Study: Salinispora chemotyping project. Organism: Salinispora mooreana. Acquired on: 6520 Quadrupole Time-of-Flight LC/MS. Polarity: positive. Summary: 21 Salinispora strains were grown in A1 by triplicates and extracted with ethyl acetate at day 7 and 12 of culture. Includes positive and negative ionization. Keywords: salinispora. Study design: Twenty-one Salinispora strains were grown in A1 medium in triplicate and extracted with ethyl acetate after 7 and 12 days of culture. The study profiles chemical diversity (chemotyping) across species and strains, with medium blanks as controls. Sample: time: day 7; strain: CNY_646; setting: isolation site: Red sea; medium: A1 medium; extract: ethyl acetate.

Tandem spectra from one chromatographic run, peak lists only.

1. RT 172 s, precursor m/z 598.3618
peak	mz	Rel. Int. (%)
1	109.0299	24
2	113.0620	51
3	123.0462	32
4	131.1461	11
5	133.0948	41
6	137.0961	92
7	137.1413	7
8	147.1138	13
9	151.1092	8
10	159.0814	28
11	163.1041	20
12	179.0986	17
13	207.1414	44
14	208.1456	49
15	217.1239	100
16	243.1762	10
17	256.1368	16
18	273.1887	9
19	274.1547	14
20	302.1447	8
21	303.1627	27
22	590.8488	7

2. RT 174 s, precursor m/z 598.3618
peak	mz	Rel. Int. (%)
1	110.0673	14
2	110.0901	4
3	209.1247	10
4	215.1011	10
5	215.1551	1
6	241.1616	4
7	277.1422	8
8	295.1482	1
9	301.2806	3
10	407.2534	7
11	432.5118	2
12	436.1450	1
13	569.2840	8
14	569.3361	1
15	595.1279	2
16	598.3605	100

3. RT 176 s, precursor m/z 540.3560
peak	mz	Rel. Int. (%)
1	102.0899	7
2	144.1024	100
3	540.3604	66

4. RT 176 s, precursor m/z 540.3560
peak	mz	Rel. Int. (%)
1	100.0748	8
2	102.0910	19
3	144.1024	100
4	145.1050	34
5	540.3553	6

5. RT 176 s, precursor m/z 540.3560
peak	mz	Rel. Int. (%)
1	100.0776	12
2	102.0537	30
3	144.1016	100
4	144.8422	7
5	159.1126	13
6	203.1095	5
7	227.1396	4
8	472.5631	4
9	479.2459	10

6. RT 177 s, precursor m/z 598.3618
peak	mz	Rel. Int. (%)
1	290.1326	12
2	317.1205	8
3	317.1331	7
4	317.1626	2
5	342.7969	1
6	392.0535	2
7	538.7341	2
8	581.2202	5
9	594.6444	4
10	595.5439	6
11	595.5948	3
12	596.5303	2
13	598.3625	100

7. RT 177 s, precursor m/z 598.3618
peak	mz	Rel. Int. (%)
1	113.0593	100
2	145.0991	48
3	187.1214	23
4	197.1312	33
5	275.1594	24
6	309.1716	78
7	327.1896	12
8	433.6788	17
9	524.0608	10
10	594.4478	15
11	595.3188	9

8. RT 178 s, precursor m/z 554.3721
peak	mz	Rel. Int. (%)
1	116.0720	4
2	158.1180	52
3	551.3749	3
4	554.3718	100

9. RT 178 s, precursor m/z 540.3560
peak	mz	Rel. Int. (%)
1	144.1019	100
2	177.2130	4
3	263.2416	12
4	517.4780	5
5	536.8594	6
6	537.0124	5
7	540.3544	78

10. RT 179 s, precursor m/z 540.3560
peak	mz	Rel. Int. (%)
1	102.0883	42
2	102.1235	5
3	144.1037	100
4	144.1371	6
5	145.0868	27
6	209.1233	12

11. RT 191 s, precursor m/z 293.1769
peak	mz	Rel. Int. (%)
1	105.0717	100
2	106.0747	48
3	107.0495	94
4	107.0843	37
5	109.0662	28
6	119.0870	31
7	120.0861	37
8	125.0611	28
9	129.0710	58
10	130.0808	24
11	138.0660	38
12	143.0875	36
13	144.0928	48
14	145.0995	34
15	151.0786	41
16	156.0938	72
17	167.0671	73
18	171.1193	41
19	173.0986	32
20	188.1172	44
21	202.0942	34
22	205.0835	47

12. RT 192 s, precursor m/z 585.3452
peak	mz	Rel. Int. (%)
1	107.0817	11
2	111.0456	10
3	134.1109	5
4	137.0589	6
5	137.1345	4
6	139.0373	14
7	151.1125	9
8	160.1222	6
9	177.0881	10
10	188.1144	10
11	207.0951	5
12	219.1011	14
13	234.1243	11
14	275.1618	9
15	293.1774	100

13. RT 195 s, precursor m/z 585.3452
peak	mz	Rel. Int. (%)
1	293.1773	100
2	293.2266	9
3	295.1761	13
4	385.1800	9
5	427.3387	5
6	585.3469	10

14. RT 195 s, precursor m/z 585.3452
peak	mz	Rel. Int. (%)
1	121.0482	33
2	230.1586	6
3	293.0748	34
4	293.1801	100
5	293.2335	4
6	293.3607	9
7	301.6974	7
8	565.2751	5

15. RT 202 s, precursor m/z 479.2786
peak	mz	Rel. Int. (%)
1	111.1169	38
2	125.1302	30
3	125.1451	11
4	127.8615	29
5	127.8745	9
6	137.0565	41
7	139.1432	8
8	155.0708	100
9	380.3671	4
10	414.0074	7

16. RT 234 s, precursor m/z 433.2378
peak	mz	Rel. Int. (%)
1	109.0622	56
2	119.0509	100
3	119.1136	5
4	129.1335	22
5	137.0594	84
6	177.0926	13
7	177.2274	13

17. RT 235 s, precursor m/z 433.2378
peak	mz	Rel. Int. (%)
1	109.0680	61
2	119.0483	47
3	137.0584	100
4	137.0968	18
5	148.0389	35
6	179.0096	31
7	235.0349	25
8	235.0662	7

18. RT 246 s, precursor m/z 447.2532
peak	mz	Rel. Int. (%)
1	109.0660	8
2	111.1154	10
3	137.0607	42
4	138.0638	6
5	141.0875	5
6	149.0559	12
7	151.0739	13
8	232.0421	14
9	235.0380	100
10	236.0429	23
11	249.0480	20

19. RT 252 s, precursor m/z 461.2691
peak	mz	Rel. Int. (%)
1	105.0709	7
2	111.0462	12
3	119.0506	12
4	119.0846	100
5	121.1028	14
6	129.0721	18
7	132.0563	9
8	137.0952	28
9	165.0885	26
10	166.0977	18
11	177.0877	18
12	183.1117	6
13	263.0708	12

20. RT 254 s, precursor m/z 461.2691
peak	mz	Rel. Int. (%)
1	119.0829	9
2	123.0438	27
3	151.0744	6
4	152.0750	6
5	165.0937	9
6	166.0960	6
7	249.0499	28
8	263.0695	100
9	263.2289	4

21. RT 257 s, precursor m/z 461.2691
peak	mz	Rel. Int. (%)
1	109.0646	28
2	119.0456	18
3	119.0569	13
4	119.0847	34
5	137.0590	100
6	137.0913	26
7	137.1136	9
8	147.0785	7
9	151.0729	32
10	155.0726	15
11	165.0893	47
12	165.1319	4
13	166.0878	20
14	235.0397	68
15	235.0890	7
16	235.2437	4
17	249.0575	43
18	261.7548	10
19	263.0680	76
20	263.1136	8
21	264.0849	9
22	265.7795	5

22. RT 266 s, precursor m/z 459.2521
peak	mz	Rel. Int. (%)
1	127.0463	8
2	181.0797	8
3	235.0352	30
4	249.0513	100
5	263.0688	54
6	263.2328	4
7	264.0812	20
8	276.3084	5
9	459.2527	41

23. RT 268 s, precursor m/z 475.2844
peak	mz	Rel. Int. (%)
1	105.0689	11
2	123.0435	6
3	135.0763	10
4	151.0731	15
5	151.0868	6
6	165.0905	31
7	166.1057	9
8	181.0833	17
9	235.0357	21
10	249.0539	46
11	249.7755	4
12	263.0685	100
13	263.1680	10
14	381.2639	7
15	400.0308	5
16	459.2626	18

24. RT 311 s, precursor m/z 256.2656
peak	mz	Rel. Int. (%)
1	123.1776	3
2	256.2654	100

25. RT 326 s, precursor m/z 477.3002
peak	mz	Rel. Int. (%)
1	113.0002	100
2	169.0826	11
3	183.1030	13
4	295.1605	4
5	295.1978	7
6	295.2453	6

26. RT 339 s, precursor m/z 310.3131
peak	mz	Rel. Int. (%)
1	122.1063	2
2	125.0966	7
3	143.0151	1
4	149.1311	9
5	156.1416	4
6	177.1623	5
7	212.2017	15
8	212.2675	1
9	275.2788	11
10	275.8230	1
11	293.0986	2
12	293.2825	17
13	293.3667	1
14	305.9998	6
15	306.0162	5
16	310.3142	100

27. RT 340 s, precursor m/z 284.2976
peak	mz	Rel. Int. (%)
1	192.8675	1
2	284.2954	100

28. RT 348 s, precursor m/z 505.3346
peak	mz	Rel. Int. (%)
1	113.0015	100
2	113.0487	5
3	325.0596	7
4	450.2830	4

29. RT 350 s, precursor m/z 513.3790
peak	mz	Rel. Int. (%)
1	119.0839	33
2	165.0876	9
3	177.0903	76
4	206.1765	4
5	207.0990	82
6	207.2449	7
7	253.0969	12
8	263.0718	100
9	277.0739	13
10	345.2147	20
11	440.3550	4
12	483.3656	12

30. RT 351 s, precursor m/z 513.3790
peak	mz	Rel. Int. (%)
1	147.0844	14
2	177.0887	100
3	178.0919	24
4	207.0919	15
5	207.1083	7

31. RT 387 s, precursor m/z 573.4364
peak	mz	Rel. Int. (%)
1	177.0867	30
2	207.0993	100
3	253.1036	28
4	253.1366	56
5	254.1403	15
6	255.2605	5
7	283.0997	8
8	283.1539	66
9	329.1914	27
10	329.2214	8
11	465.3617	26
12	465.4043	6
13	477.4015	5
14	542.1047	4
15	542.1695	5
